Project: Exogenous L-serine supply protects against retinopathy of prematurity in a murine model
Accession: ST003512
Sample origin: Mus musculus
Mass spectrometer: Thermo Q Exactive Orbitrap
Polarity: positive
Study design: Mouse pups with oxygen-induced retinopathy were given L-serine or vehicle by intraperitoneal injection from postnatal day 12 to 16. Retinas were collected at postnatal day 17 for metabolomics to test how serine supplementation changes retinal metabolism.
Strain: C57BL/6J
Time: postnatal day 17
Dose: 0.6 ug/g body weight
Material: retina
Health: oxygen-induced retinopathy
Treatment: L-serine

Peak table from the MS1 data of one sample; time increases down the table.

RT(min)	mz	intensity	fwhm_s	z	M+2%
7.12	328.9256	3.7e4	17	-	-
7.12	330.9236	3.6e4	13	-	-
7.12	115.5366	3.5e4	21	-	-
7.12	130.0861	3.1e4	27	-	-
7.12	87.2681	3.0e4	21	-	-
7.12	905.8061	2.7e4	20	-	-
7.12	303.2153	2.4e4	41	-	-
7.12	191.1099	2.3e4	22	-	-
7.12	258.1185	2.3e4	18	-	-
7.12	69.8664	2.2e4	28	-	-
7.12	86.3787	2.2e4	10	-	-
7.14	115.0632	2.1e5	14	-	-
7.14	94.0403	1.4e5	15	-	-
7.14	103.9554	1.2e5	37	-	-
7.14	240.1080	1.0e5	14	-	-
7.14	181.0089	6.9e4	11	-	-
7.14	335.0048	4.3e4	17	-	-
7.14	88.4575	4.0e4	17	-	-
7.14	353.8329	3.9e4	23	-	-
7.14	148.0600	3.8e4	14	-	-
7.14	227.1242	3.7e4	8	-	-
7.14	337.0029	3.2e4	11	-	-
7.14	196.9827	2.8e4	11	-	-
7.14	274.0801	2.7e4	9	-	-
7.14	226.4522	2.3e4	22	-	-
7.16	118.0650	1.7e5	4	-	-
7.16	232.0880	1.4e5	19	1	-
7.16	120.0192	6.5e4	13	-	-
7.16	123.0843	4.8e4	28	-	-
7.16	574.6835	3.7e4	12	-	-
7.16	296.0621	2.8e4	18	-	-
7.16	629.0409	2.7e4	27	-	-
7.16	91.6859	2.3e4	13	-	-
7.16	115.5354	2.2e4	15	-	-
7.18	146.0806	1.2e5	47	-	-
7.18	215.1380	7.0e4	16	-	-
7.18	105.9536	6.6e4	35	-	-
7.18	193.0633	5.6e4	17	-	-
7.18	157.2575	3.7e4	23	-	-
7.18	221.8727	3.2e4	9	-	-
7.18	133.9948	3.1e4	28	-	-
7.18	441.0883	3.1e4	19	-	-
7.18	187.1500	2.9e4	26	-	-
7.18	89.1077	2.8e4	20	-	-
7.18	303.1209	2.5e4	8	-	-
7.18	121.9209	2.3e4	23	-	-
7.20	166.0464	9.3e4	5	-	-
7.20	84.6678	4.5e4	16	-	-
7.20	170.9691	4.0e4	9	-	-
7.20	157.2587	3.2e4	25	-	-
7.20	234.9171	3.1e4	97	-	-
7.20	78.3262	2.9e4	19	-	-
7.20	78.3877	2.3e4	16	-	-
7.22	110.0714	2.4e5	5	-	-
7.22	86.0604	2.0e5	14	-	-
7.22	122.0711	2.0e5	5	-	-
7.22	97.0763	1.8e5	5	-	-
7.22	112.0870	1.7e5	7	-	-
7.22	120.1039	1.5e5	8	-	-
7.22	83.0608	1.5e5	13	-	-
7.22	126.0660	1.3e5	5	-	-
7.22	125.0821	1.1e5	7	-	-
7.22	73.0765	9.0e4	5	-	-
7.22	99.0555	9.0e4	5	-	-
7.22	101.0712	8.7e4	5	-	-
7.22	152.0813	8.4e4	5	-	-
7.22	123.0665	8.1e4	7	-	-
7.22	84.0560	7.6e4	13	-	-
7.22	194.1028	7.0e4	8	-	-
7.22	113.0711	6.6e4	7	-	-
7.22	85.0764	6.2e4	11	-	-
7.22	109.0761	5.7e4	8	-	-
7.22	72.0449	5.4e4	16	-	-
7.22	95.0607	5.4e4	9	-	-
7.22	256.1167	4.9e4	13	-	-
7.22	169.0715	4.9e4	12	-	-
7.22	127.0863	4.9e4	32	-	-
7.22	78.3570	4.7e4	19	-	-
7.22	141.1380	4.0e4	18	-	-
7.22	127.0500	3.9e4	5	-	-
7.22	100.6454	3.7e4	21	-	-
7.22	462.1509	3.4e4	20	-	-
7.22	69.8926	3.3e4	19	-	-
7.22	151.1223	3.1e4	8	-	-
7.22	120.0385	3.1e4	14	-	-
7.22	279.5719	2.5e4	14	-	-
7.25	132.0652	2.0e5	14	-	-
7.25	136.6029	4.3e4	18	-	-
7.25	88.4578	4.2e4	17	-	-
7.25	137.4898	4.0e4	17	-	-
7.25	165.1130	3.2e4	21	-	-
7.25	148.0752	2.3e4	14	-	-
7.25	78.3263	2.3e4	17	-	-
7.27	326.1446	1.1e5	18	-	-
7.27	147.0102	1.1e5	73	-	-
7.27	167.0828	9.2e4	15	-	-
7.27	129.0777	8.0e4	7	-	-
7.27	311.1473	3.9e4	7	-	-
7.27	78.3577	3.2e4	27	-	-
7.29	166.0472	2.6e5	8	1	-
7.29	176.0700	7.8e4	17	-	-
7.29	103.0352	3.8e4	18	-	-
7.29	123.0816	2.3e4	11	-	-
7.32	166.1251	2.3e5	10	-	-
7.32	119.0729	8.3e4	13	-	-
7.32	140.0788	7.4e4	17	-	-
7.32	176.1559	6.8e4	5	-	-
7.32	176.0712	6.1e4	12	-	-
7.32	105.0700	3.9e4	14	-	-
7.32	84.6673	3.5e4	17	-	-
7.32	144.9507	3.3e4	12	-	-
7.32	128.1073	3.1e4	6	-	-
7.32	145.0140	3.0e4	15	-	-
7.32	221.8747	2.7e4	14	-	-
7.34	102.0466	9.2e4	15	-	-
7.34	129.1312	9.1e4	6	-	-
7.34	121.0777	8.8e4	9	-	-
7.34	158.0894	8.1e4	14	-	-
7.34	98.0780	7.2e4	15	-	-
7.34	121.0647	3.6e4	18	-	-
7.36	152.1070	4.8e4	14	-	-
7.36	174.1061	3.7e4	11	-	-
7.36	110.0733	3.6e4	11	-	-
7.36	132.9644	3.4e4	73	-	-
7.36	226.0231	2.4e4	18	-	-
7.36	199.1157	2.2e4	15	-	-
7.38	124.0851	2.5e5	15	-	-
7.38	144.0803	2.0e5	14	1	-
7.38	206.1014	1.3e5	17	-	-
7.38	188.0673	9.0e4	13	-	-
7.38	190.0853	8.0e4	17	-	-
7.38	93.0702	7.5e4	15	-	-
7.38	110.0778	6.9e4	14	-	-
7.38	83.0607	5.3e4	6	-	-
7.38	77.0386	3.4e4	17	-	-
7.38	198.0945	3.3e4	10	-	-
7.38	254.0897	3.1e4	19	-	-
7.38	188.0909	3.0e4	14	-	-
7.38	122.0963	2.8e4	79	-	-
7.38	170.0640	2.5e4	22	-	-
7.38	95.0494	2.3e4	17	-	-
7.40	107.0492	2.0e5	15	-	-
7.40	210.0493	1.0e5	18	-	-
7.40	244.0625	9.4e4	17	-	-
7.40	307.0264	2.9e4	17	-	-
7.40	121.1077	2.5e4	13	-	-
7.40	369.1109	2.4e4	9	-	-
7.40	127.0977	2.3e4	14	-	-
7.42	166.0463	2.3e5	10	-	-
7.42	239.0003	7.6e4	19	-	-
7.42	181.0521	5.9e4	14	-	-
7.42	158.0807	5.6e4	17	-	-
7.42	220.0764	3.4e4	15	-	-
7.42	113.0710	2.4e4	20	-	-
7.44	263.0366	3.6e4	13	-	-
7.44	228.0832	3.2e4	13	-	-
7.46	130.9662	6.2e4	31	-	-
7.46	202.0700	3.9e4	13	-	-
7.46	201.0861	3.0e4	13	-	-
7.46	145.9787	2.7e4	107	-	-
7.48	184.0597	1.3e5	12	1	-
7.48	257.0522	9.4e4	13	-	-
7.48	349.0732	4.7e4	17	-	-
7.48	413.1400	3.5e4	14	-	-
7.48	140.0814	2.9e4	24	-	-
7.50	171.0758	1.1e5	17	-	-
7.50	281.0471	6.4e4	17	-	-
7.50	97.9916	5.0e4	108	-	-
7.53	120.0112	1.8e5	14	-	-
7.53	229.0493	1.1e5	13	1	-
7.53	235.0599	8.8e4	8	-	-
7.53	112.0289	3.6e4	13	-	-
7.53	118.0499	3.2e4	8	-	-
7.53	250.0788	2.9e4	9	-	-
7.53	120.0476	2.4e4	18	-	-
7.55	224.0939	1.2e5	95	-	-
7.55	103.9553	1.1e5	9	-	-
7.55	121.9660	1.0e5	57	-	-
7.55	221.0944	6.0e4	12	-	-
7.55	159.0466	5.5e4	12	-	-
7.55	194.0473	5.4e4	11	-	-
7.55	76.0398	4.9e4	9	-	-
7.55	176.0370	3.6e4	11	-	-
7.55	177.0570	3.6e4	10	-	-
7.55	192.8872	2.7e4	16	-	-
7.55	217.0493	2.3e4	7	-	-
7.57	128.0704	7.0e4	112	-	-
7.57	427.1072	6.1e4	5	-	-
7.57	388.1337	5.2e4	8	-	-
7.57	102.1279	4.4e4	249	-	-
7.57	236.9153	2.8e4	14	-	-
7.57	410.1156	2.7e4	7	-	-
7.59	190.0500	4.2e4	13	-	-
7.59	113.0476	3.1e4	13	-	-
7.59	313.0505	2.7e4	7	-	-
7.61	509.1588	5.4e4	7	-	-
7.61	136.0635	3.7e4	18	-	-
7.61	206.0241	2.8e4	9	-	-
7.64	575.1231	2.5e5	11	1	-
7.64	190.1066	1.8e5	278	-	-
